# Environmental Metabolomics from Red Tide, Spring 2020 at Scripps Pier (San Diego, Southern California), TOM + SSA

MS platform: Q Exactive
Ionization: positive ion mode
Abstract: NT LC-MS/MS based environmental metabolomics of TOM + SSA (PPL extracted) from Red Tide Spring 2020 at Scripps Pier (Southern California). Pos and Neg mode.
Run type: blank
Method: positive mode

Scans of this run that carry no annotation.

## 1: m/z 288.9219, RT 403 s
pico 90.977 intens. 100
pico 220.935 intens. 40

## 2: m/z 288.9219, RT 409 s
pico 90.977 intens. 100
pico 220.935 intens. 43
pico 271.180 intens. 3

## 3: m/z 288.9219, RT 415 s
pico 90.977 intens. 100
pico 97.065 intens. 2
pico 123.081 intens. 3
pico 201.125 intens. 5
pico 220.935 intens. 39
pico 243.001 intens. 2
pico 243.135 intens. 2
pico 271.131 intens. 3

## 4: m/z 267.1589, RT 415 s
pico 81.071 intens. 15
pico 95.086 intens. 15
pico 97.065 intens. 14
pico 107.086 intens. 14
pico 109.065 intens. 66
pico 109.102 intens. 15
pico 111.044 intens. 15
pico 113.060 intens. 18
pico 119.086 intens. 21
pico 121.102 intens. 35
pico 123.044 intens. 41
pico 123.081 intens. 100
pico 125.096 intens. 13
pico 133.101 intens. 14
pico 135.080 intens. 17
pico 137.096 intens. 18
pico 145.101 intens. 16
pico 161.133 intens. 14
pico 163.112 intens. 25
pico 169.086 intens. 74
pico 185.133 intens. 14
pico 189.128 intens. 12
pico 191.107 intens. 12
pico 203.143 intens. 14
pico 209.117 intens. 20
pico 231.138 intens. 13
pico 249.148 intens. 25
pico 267.158 intens. 87

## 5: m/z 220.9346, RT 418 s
pico 90.977 intens. 100
pico 119.086 intens. 2
pico 121.101 intens. 2
pico 123.081 intens. 3
pico 133.101 intens. 3
pico 147.117 intens. 2
pico 161.096 intens. 3
pico 161.133 intens. 2
pico 163.112 intens. 3
pico 179.106 intens. 2
pico 203.106 intens. 3
pico 203.143 intens. 5

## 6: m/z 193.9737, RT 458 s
pico 107.049 intens. 9
pico 111.968 intens. 28
pico 129.979 intens. 10
pico 130.017 intens. 34
pico 135.044 intens. 100
pico 141.971 intens. 11
pico 142.978 intens. 9
pico 147.967 intens. 10
pico 149.059 intens. 28
pico 152.947 intens. 35
pico 167.094 intens. 7
pico 170.957 intens. 50
pico 170.973 intens. 25
pico 176.109 intens. 11

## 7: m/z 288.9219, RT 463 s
pico 90.977 intens. 100
pico 220.935 intens. 39

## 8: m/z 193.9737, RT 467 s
pico 82.934 intens. 8
pico 83.061 intens. 8
pico 96.996 intens. 13
pico 107.050 intens. 9
pico 111.969 intens. 37
pico 120.052 intens. 45
pico 121.056 intens. 54
pico 129.979 intens. 19
pico 130.017 intens. 22
pico 135.044 intens. 100
pico 141.971 intens. 14
pico 142.979 intens. 9
pico 149.060 intens. 25
pico 149.071 intens. 8
pico 152.947 intens. 37
pico 153.110 intens. 6
pico 170.958 intens. 59
pico 170.973 intens. 35
pico 176.110 intens. 13
pico 177.171 intens. 7
pico 183.066 intens. 8

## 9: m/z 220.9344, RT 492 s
pico 90.977 intens. 100
pico 119.086 intens. 3
pico 121.101 intens. 2
pico 123.044 intens. 5
pico 123.081 intens. 4
pico 125.060 intens. 4
pico 161.096 intens. 3
pico 163.112 intens. 2
pico 165.091 intens. 20
pico 203.143 intens. 3

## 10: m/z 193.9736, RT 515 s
pico 75.907 intens. 5
pico 96.996 intens. 8
pico 102.022 intens. 8
pico 107.050 intens. 8
pico 111.969 intens. 26
pico 130.017 intens. 17
pico 135.044 intens. 100
pico 141.971 intens. 14
pico 142.978 intens. 14
pico 147.968 intens. 8
pico 149.060 intens. 17
pico 152.947 intens. 38
pico 170.959 intens. 41
pico 170.972 intens. 13
pico 175.184 intens. 6

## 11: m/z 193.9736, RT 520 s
pico 100.881 intens. 7
pico 107.049 intens. 18
pico 111.968 intens. 23
pico 129.979 intens. 16
pico 130.017 intens. 34
pico 135.044 intens. 100
pico 141.970 intens. 10
pico 142.977 intens. 10
pico 147.966 intens. 8
pico 149.059 intens. 27
pico 152.947 intens. 34
pico 170.957 intens. 41
pico 170.972 intens. 23

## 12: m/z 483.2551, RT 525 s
pico 84.057 intens. 1
pico 90.977 intens. 1
pico 96.056 intens. 1
pico 114.066 intens. 1
pico 123.042 intens. 1
pico 181.084 intens. 1
pico 259.129 intens. 1
pico 278.894 intens. 1
pico 473.748 intens. 1
pico 474.249 intens. 1
pico 483.255 intens. 100

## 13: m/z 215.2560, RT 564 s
pico 85.102 intens. 1
pico 102.001 intens. 48
pico 103.005 intens. 16
pico 215.256 intens. 100

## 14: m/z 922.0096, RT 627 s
pico 95.011 intens. 7
pico 105.013 intens. 6
pico 142.055 intens. 5
pico 247.933 intens. 22
pico 250.913 intens. 9
pico 321.929 intens. 17
pico 453.949 intens. 7
pico 565.964 intens. 8
pico 592.747 intens. 7
pico 677.974 intens. 16
pico 789.982 intens. 12
pico 920.311 intens. 7
pico 922.012 intens. 100

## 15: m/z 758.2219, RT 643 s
pico 91.058 intens. 32
pico 149.045 intens. 23
pico 167.056 intens. 31
pico 184.074 intens. 4
pico 221.085 intens. 13
pico 225.043 intens. 21
pico 227.023 intens. 5
pico 239.095 intens. 28
pico 268.980 intens. 3
pico 281.051 intens. 16
pico 283.030 intens. 8
pico 285.010 intens. 9
pico 295.105 intens. 3
pico 299.062 intens. 100
pico 324.987 intens. 3
pico 341.017 intens. 4
pico 342.997 intens. 4
pico 344.977 intens. 19
pico 355.071 intens. 13
pico 358.984 intens. 2
pico 359.029 intens. 40
pico 415.037 intens. 14
pico 429.089 intens. 12
pico 503.106 intens. 7

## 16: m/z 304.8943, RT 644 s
pico 81.071 intens. 3
pico 89.060 intens. 3
pico 90.977 intens. 100
pico 95.086 intens. 4
pico 107.086 intens. 3
pico 109.102 intens. 6
pico 119.086 intens. 2
pico 123.117 intens. 3
pico 133.101 intens. 2
pico 149.133 intens. 2
pico 161.042 intens. 2
pico 161.133 intens. 2
pico 175.058 intens. 4
pico 189.074 intens. 2
pico 201.163 intens. 2
pico 236.907 intens. 8
pico 269.226 intens. 3
pico 287.237 intens. 10

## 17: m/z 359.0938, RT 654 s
pico 221.107 intens. 14
pico 235.124 intens. 4
pico 236.131 intens. 100
pico 238.137 intens. 2
pico 263.154 intens. 11
pico 278.178 intens. 25
pico 301.016 intens. 31
pico 316.039 intens. 65
pico 317.047 intens. 64
pico 359.094 intens. 46

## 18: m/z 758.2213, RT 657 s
pico 91.058 intens. 31
pico 149.045 intens. 24
pico 167.056 intens. 32
pico 221.084 intens. 11
pico 225.043 intens. 19
pico 227.022 intens. 5
pico 239.095 intens. 23
pico 268.978 intens. 3
pico 281.051 intens. 16
pico 283.030 intens. 5
pico 285.010 intens. 9
pico 299.062 intens. 100
pico 324.986 intens. 2
pico 341.018 intens. 5
pico 342.997 intens. 3
pico 344.976 intens. 15
pico 355.070 intens. 13
pico 359.028 intens. 40
pico 415.037 intens. 14
pico 429.090 intens. 11
pico 503.105 intens. 6

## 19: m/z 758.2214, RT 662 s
pico 91.058 intens. 30
pico 149.045 intens. 21
pico 167.055 intens. 29
pico 221.085 intens. 10
pico 225.043 intens. 17
pico 227.022 intens. 4
pico 239.095 intens. 27
pico 268.978 intens. 3
pico 281.051 intens. 16
pico 283.031 intens. 6
pico 285.010 intens. 9
pico 295.104 intens. 2
pico 299.062 intens. 100
pico 324.986 intens. 3
pico 341.016 intens. 5
pico 342.998 intens. 3
pico 344.977 intens. 16
pico 355.070 intens. 13
pico 359.029 intens. 37
pico 415.036 intens. 14
pico 429.089 intens. 11
pico 503.108 intens. 7

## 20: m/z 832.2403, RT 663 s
pico 91.058 intens. 50
pico 149.045 intens. 19
pico 167.055 intens. 32
pico 221.084 intens. 20
pico 225.043 intens. 24
pico 227.022 intens. 5
pico 239.095 intens. 45
pico 268.979 intens. 7
pico 281.050 intens. 11
pico 283.031 intens. 6
pico 285.010 intens. 38
pico 295.103 intens. 4
pico 299.062 intens. 80
pico 303.022 intens. 5
pico 312.787 intens. 3
pico 324.986 intens. 2
pico 342.999 intens. 3
pico 344.977 intens. 10
pico 355.070 intens. 100
pico 359.029 intens. 26
pico 373.080 intens. 13
pico 415.037 intens. 11
pico 418.995 intens. 5
pico 429.090 intens. 11
pico 489.050 intens. 3
pico 503.107 intens. 3

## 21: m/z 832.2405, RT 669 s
pico 91.058 intens. 50
pico 93.037 intens. 2
pico 149.045 intens. 22
pico 167.056 intens. 29
pico 221.084 intens. 25
pico 225.043 intens. 23
pico 227.022 intens. 6
pico 239.095 intens. 52
pico 267.000 intens. 3
pico 268.978 intens. 8
pico 281.051 intens. 11
pico 283.030 intens. 5
pico 285.010 intens. 37
pico 295.103 intens. 3
pico 299.062 intens. 89
pico 303.020 intens. 6
pico 324.986 intens. 3
pico 342.997 intens. 3
pico 344.976 intens. 16
pico 355.070 intens. 100
pico 359.028 intens. 28
pico 373.081 intens. 14
pico 400.985 intens. 2
pico 415.037 intens. 14
pico 418.995 intens. 8
pico 429.091 intens. 8

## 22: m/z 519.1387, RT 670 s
pico 91.058 intens. 15
pico 149.045 intens. 20
pico 167.055 intens. 33
pico 221.086 intens. 4
pico 223.065 intens. 3
pico 225.045 intens. 6
pico 239.096 intens. 7
pico 267.000 intens. 3
pico 281.052 intens. 14
pico 283.030 intens. 10
pico 299.062 intens. 100
pico 312.806 intens. 3
pico 323.183 intens. 11
pico 324.988 intens. 2
pico 344.977 intens. 20
pico 359.029 intens. 7
pico 375.793 intens. 2
pico 415.038 intens. 11

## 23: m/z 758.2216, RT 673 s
pico 91.058 intens. 32
pico 149.045 intens. 27
pico 167.056 intens. 30
pico 221.084 intens. 13
pico 225.043 intens. 21
pico 227.023 intens. 5
pico 239.095 intens. 23
pico 268.979 intens. 2
pico 281.051 intens. 18
pico 283.030 intens. 6
pico 285.010 intens. 9
pico 299.062 intens. 100
pico 324.987 intens. 3
pico 341.019 intens. 4
pico 342.998 intens. 4
pico 344.976 intens. 19
pico 355.070 intens. 13
pico 359.029 intens. 40
pico 415.037 intens. 12
pico 418.996 intens. 2
pico 429.089 intens. 9
pico 503.108 intens. 5

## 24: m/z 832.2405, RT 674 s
pico 91.058 intens. 49
pico 149.045 intens. 20
pico 167.055 intens. 29
pico 221.084 intens. 21
pico 225.043 intens. 22
pico 227.023 intens. 5
pico 239.095 intens. 49
pico 268.978 intens. 10
pico 281.051 intens. 10
pico 283.030 intens. 6
pico 285.010 intens. 33
pico 295.104 intens. 3
pico 299.062 intens. 82
pico 303.020 intens. 6
pico 324.988 intens. 2
pico 341.018 intens. 3
pico 342.998 intens. 4
pico 344.976 intens. 14
pico 355.070 intens. 100
pico 359.029 intens. 26
pico 373.081 intens. 13
pico 415.037 intens. 10
pico 418.995 intens. 10
pico 429.088 intens. 8
pico 503.108 intens. 2

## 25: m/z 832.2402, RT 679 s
pico 75.027 intens. 2
pico 91.058 intens. 59
pico 114.074 intens. 2
pico 149.045 intens. 21
pico 167.055 intens. 32
pico 221.084 intens. 24
pico 225.043 intens. 23
pico 227.022 intens. 5
pico 239.095 intens. 55
pico 266.999 intens. 3
pico 268.978 intens. 10
pico 281.051 intens. 13
pico 283.030 intens. 7
pico 285.010 intens. 39
pico 295.104 intens. 2
pico 299.062 intens. 91
pico 303.020 intens. 7
pico 324.987 intens. 2
pico 341.018 intens. 2
pico 342.998 intens. 3
pico 344.977 intens. 14
pico 355.070 intens. 100
pico 359.028 intens. 29
pico 373.081 intens. 13
pico 415.036 intens. 11
pico 418.996 intens. 9
pico 429.089 intens. 7
pico 503.106 intens. 2

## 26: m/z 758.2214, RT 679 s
pico 91.058 intens. 29
pico 149.045 intens. 20
pico 167.056 intens. 31
pico 209.144 intens. 2
pico 221.085 intens. 11
pico 225.043 intens. 21
pico 227.023 intens. 3
pico 239.095 intens. 26
pico 265.019 intens. 2
pico 268.978 intens. 4
pico 270.936 intens. 2
pico 281.051 intens. 18
pico 283.030 intens. 4
pico 283.262 intens. 11
pico 285.010 intens. 11
pico 295.103 intens. 4
pico 299.062 intens. 100
pico 341.018 intens. 4
pico 342.997 intens. 3
pico 344.975 intens. 17
pico 355.069 intens. 16
pico 359.028 intens. 40
pico 379.153 intens. 2
pico 415.034 intens. 14
pico 429.089 intens. 13
pico 433.042 intens. 3
pico 442.780 intens. 2
pico 503.110 intens. 4

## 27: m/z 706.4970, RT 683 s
pico 85.102 intens. 3
pico 327.078 intens. 26
pico 328.082 intens. 9
pico 383.141 intens. 32
pico 439.203 intens. 59
pico 453.215 intens. 4
pico 454.222 intens. 6
pico 495.266 intens. 100
pico 551.328 intens. 49
pico 579.358 intens. 3
pico 580.363 intens. 10
pico 607.391 intens. 53
pico 663.454 intens. 35
pico 706.505 intens. 20

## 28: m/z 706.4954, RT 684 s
pico 327.078 intens. 23
pico 328.080 intens. 5
pico 383.140 intens. 35
pico 439.203 intens. 63
pico 454.221 intens. 3
pico 495.266 intens. 100
pico 551.329 intens. 51
pico 580.363 intens. 5
pico 607.391 intens. 53
pico 663.454 intens. 35
pico 706.506 intens. 9

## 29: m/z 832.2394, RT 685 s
pico 75.027 intens. 2
pico 91.058 intens. 68
pico 93.037 intens. 2
pico 114.074 intens. 4
pico 124.088 intens. 3
pico 149.045 intens. 26
pico 167.055 intens. 34
pico 221.084 intens. 23
pico 225.043 intens. 26
pico 227.022 intens. 5
pico 239.095 intens. 60
pico 268.978 intens. 11
pico 281.051 intens. 14
pico 283.030 intens. 8
pico 285.009 intens. 45
pico 295.102 intens. 3
pico 299.062 intens. 97
pico 303.020 intens. 7
pico 324.985 intens. 3
pico 341.018 intens. 3
pico 342.998 intens. 5
pico 344.976 intens. 16
pico 355.070 intens. 100
pico 359.029 intens. 28
pico 373.081 intens. 13
pico 415.037 intens. 10
pico 418.995 intens. 9
pico 429.087 intens. 8

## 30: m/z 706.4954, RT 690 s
pico 327.078 intens. 15
pico 328.082 intens. 3
pico 383.141 intens. 25
pico 439.203 intens. 47
pico 454.224 intens. 3
pico 495.266 intens. 100
pico 551.329 intens. 53
pico 580.360 intens. 4
pico 607.391 intens. 54
pico 663.453 intens. 32
pico 706.503 intens. 7
